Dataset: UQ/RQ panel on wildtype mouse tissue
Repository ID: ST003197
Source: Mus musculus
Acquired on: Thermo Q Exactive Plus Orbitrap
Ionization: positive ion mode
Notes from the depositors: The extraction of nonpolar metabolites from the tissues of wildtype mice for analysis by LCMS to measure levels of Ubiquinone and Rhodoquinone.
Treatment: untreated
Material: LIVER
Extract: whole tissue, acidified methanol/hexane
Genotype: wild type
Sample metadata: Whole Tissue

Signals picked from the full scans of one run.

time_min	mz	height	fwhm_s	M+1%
4.79	695.580	2.1e4	6	-
4.79	733.550	2.0e4	9	68
4.79	694.648	1.7e4	7	-
4.79	658.012	1.7e4	3	-
4.80	810.585	5.1e4	7	-
4.80	806.558	4.5e4	12	-
4.80	934.264	4.5e4	3	69
4.80	748.683	4.2e4	4	-
4.80	608.505	4.1e4	4	42
4.80	921.251	4.0e4	3	64
4.80	631.572	3.0e4	7	-
4.80	747.574	2.9e4	4	-
4.80	858.678	2.8e4	5	81
4.80	689.533	2.6e4	4	-
4.80	809.566	2.5e4	5	-
4.80	781.565	2.4e4	12	-
4.80	946.784	2.3e4	4	72
4.80	650.009	2.0e4	4	92
4.80	649.445	1.9e4	6	-
4.80	763.522	1.8e4	4	-
4.80	644.004	1.8e4	3	-
4.81	616.584	5.1e4	7	-
4.81	613.623	4.0e4	5	-
4.81	765.518	3.3e4	15	-
4.81	775.574	3.3e4	11	-
4.81	703.541	3.0e4	9	-
4.81	684.574	2.7e4	3	-
4.81	755.573	2.1e4	7	-
4.81	880.661	2.1e4	7	-
4.81	712.487	1.9e4	5	-
4.81	825.597	1.8e4	6	-
4.81	795.562	1.7e4	5	-
4.81	961.726	1.7e4	4	-
4.81	890.782	1.7e4	4	-
4.82	813.696	3.6e4	5	-
4.82	655.482	3.1e4	11	-
4.82	703.529	2.9e4	4	56
4.82	702.533	2.3e4	32	-
4.82	601.533	2.3e4	6	-
4.82	853.635	2.2e4	15	-
4.82	837.600	2.1e4	19	-
4.82	806.728	2.1e4	6	-
4.82	749.677	1.7e4	3	-
4.83	722.503	4.5e4	42	57
4.83	667.644	3.0e4	7	-
4.83	848.742	2.7e4	5	77
4.83	749.540	2.3e4	9	-
4.84	924.760	3.9e4	8	-
4.84	842.693	3.6e4	10	-
4.84	879.624	3.1e4	9	-
4.84	953.727	2.7e4	12	-
4.84	748.554	1.9e4	9	-
4.84	776.569	1.9e4	4	-
4.84	862.758	1.6e4	7	-
4.85	714.507	4.3e4	22	55
4.85	669.424	3.1e4	7	-
4.85	762.513	3.1e4	8	-
4.85	710.510	3.1e4	15	-
4.85	651.551	3.1e4	5	43
4.85	672.624	3.1e4	4	-
4.85	655.492	3.0e4	6	-
4.85	645.442	2.7e4	16	-
4.85	771.552	2.3e4	10	-
4.85	795.586	1.9e4	7	-
4.85	851.629	1.9e4	4	-
4.85	631.564	1.9e4	6	-
4.86	621.443	2.7e4	9	43
4.86	901.711	1.9e4	6	-
4.86	763.501	1.9e4	4	-
4.86	619.433	1.8e4	4	-
4.86	815.661	1.7e4	7	-
4.87	843.713	2.9e4	21	-
4.87	640.630	2.4e4	5	-
4.87	847.625	2.1e4	6	-
4.87	767.522	2.0e4	4	-
4.88	844.703	1.7e4	7	-
4.88	712.615	1.6e4	6	-
4.89	804.711	2.0e4	4	-
4.89	762.706	1.8e4	4	-
4.91	791.683	3.3e4	2	-
4.91	980.275	2.7e4	10	-
4.91	666.654	2.3e4	3	-
4.91	799.571	1.7e4	4	-
4.91	947.686	1.7e4	2	-
4.92	607.527	4.6e4	4	-
4.92	635.458	2.1e4	18	-
4.92	622.618	2.0e4	5	-
4.92	717.561	2.0e4	7	-
4.92	820.738	1.7e4	10	-
4.93	656.606	4.0e4	5	43
4.93	726.469	3.9e4	4	-
4.93	924.745	3.0e4	4	-
4.93	665.567	2.7e4	4	-
4.93	770.565	2.3e4	6	-
4.93	792.549	1.7e4	5	-
4.94	686.639	3.1e4	4	43
4.95	718.660	2.3e4	4	58
4.95	632.632	1.9e4	4	-
4.97	757.582	2.0e4	9	-
4.97	773.569	1.6e4	6	-
4.98	807.569	2.6e4	12	-
4.98	660.502	1.7e4	10	-
4.98	904.763	1.7e4	8	-
4.99	747.552	1.8e4	17	-
4.99	699.497	1.7e4	9	68
5.00	631.114	3.7e4	4	59
5.00	949.671	2.4e4	10	-
5.00	654.645	2.3e4	10	39
5.00	672.531	1.9e4	6	-
5.00	675.499	1.9e4	5	-
5.00	819.592	1.8e4	5	-
5.01	618.487	4.1e4	3	-
5.01	751.537	2.5e4	4	-
5.01	789.508	2.4e4	9	-
5.01	762.512	2.4e4	18	-
5.01	664.664	2.2e4	12	35
5.02	876.785	1.9e4	11	-
5.03	621.543	3.6e4	5	-
5.03	766.657	2.6e4	5	49
5.03	642.605	2.6e4	5	37
5.03	809.574	2.4e4	8	-
5.04	628.496	3.3e4	46	-
5.04	674.631	3.1e4	5	41
5.05	925.687	4.8e4	6	-
5.05	705.548	3.8e4	6	65
5.05	813.604	3.0e4	8	-
5.05	703.414	2.9e4	15	-
5.05	890.656	2.8e4	20	-
5.05	727.455	2.7e4	7	-
5.05	626.591	2.3e4	4	-
5.05	732.551	2.3e4	22	-
5.05	601.521	2.2e4	14	-
5.05	944.708	2.2e4	4	-
5.05	767.540	2.2e4	9	-
5.05	827.607	2.1e4	15	-
5.05	957.694	2.1e4	11	-
5.05	755.561	2.1e4	10	-
5.05	952.732	1.9e4	15	-
5.05	770.551	1.8e4	4	-
5.05	748.556	1.7e4	9	-
5.06	771.612	4.1e4	9	-
5.06	872.751	3.6e4	10	-
5.06	669.425	3.6e4	27	-
5.06	726.453	3.3e4	7	-
5.06	926.704	3.1e4	30	-
5.06	953.722	3.1e4	23	-
5.06	783.566	3.0e4	6	-
5.06	928.726	2.8e4	19	-
5.06	858.669	2.8e4	20	-
5.06	833.605	2.7e4	13	75
5.06	828.651	2.6e4	9	-
5.06	880.644	2.4e4	20	-
5.06	773.557	2.3e4	6	-
5.06	757.572	2.2e4	6	-
5.06	954.744	2.2e4	16	-
5.06	888.772	2.2e4	6	-
5.06	830.639	1.9e4	4	-
5.06	619.423	1.8e4	7	-
5.06	648.855	1.8e4	3	-
5.06	667.441	1.7e4	15	33
5.07	943.724	4.4e4	34	-
5.07	649.459	2.6e4	18	-
5.07	947.670	2.6e4	9	-
5.07	829.623	1.8e4	22	-
5.08	713.434	2.0e4	6	-
5.08	950.676	1.9e4	8	-
5.09	715.510	2.4e4	20	-
5.09	843.702	2.2e4	7	-
5.10	672.621	4.1e4	5	-
5.10	725.532	2.7e4	9	-
5.10	757.576	1.9e4	6	-
5.11	716.543	2.0e4	22	-
5.11	904.676	2.0e4	7	-
5.12	887.685	4.2e4	9	-
5.12	645.441	4.2e4	6	-
5.12	631.494	4.2e4	8	-
5.12	879.649	3.7e4	20	-
5.12	965.714	2.7e4	9	-
5.12	959.720	2.6e4	26	-
5.12	801.600	2.5e4	13	-
5.12	864.657	2.4e4	6	-
5.12	962.686	2.3e4	6	-
5.12	687.449	2.3e4	7	-
5.12	773.572	2.2e4	6	-
5.12	730.564	2.2e4	9	-
5.12	635.466	2.1e4	7	-
5.12	950.698	2.1e4	9	-
5.12	661.440	2.1e4	7	-
5.12	859.672	2.0e4	5	-
5.14	916.696	5.0e4	11	-
5.14	673.486	4.8e4	17	41
5.14	629.477	4.0e4	56	-
5.14	839.671	3.8e4	15	-
5.14	924.766	3.8e4	19	-
5.14	899.724	3.4e4	5	-
5.14	929.676	3.3e4	18	-
5.14	842.701	3.2e4	16	-
5.14	655.480	3.2e4	4	-
5.14	944.726	3.0e4	7	-
5.14	953.711	3.0e4	6	-
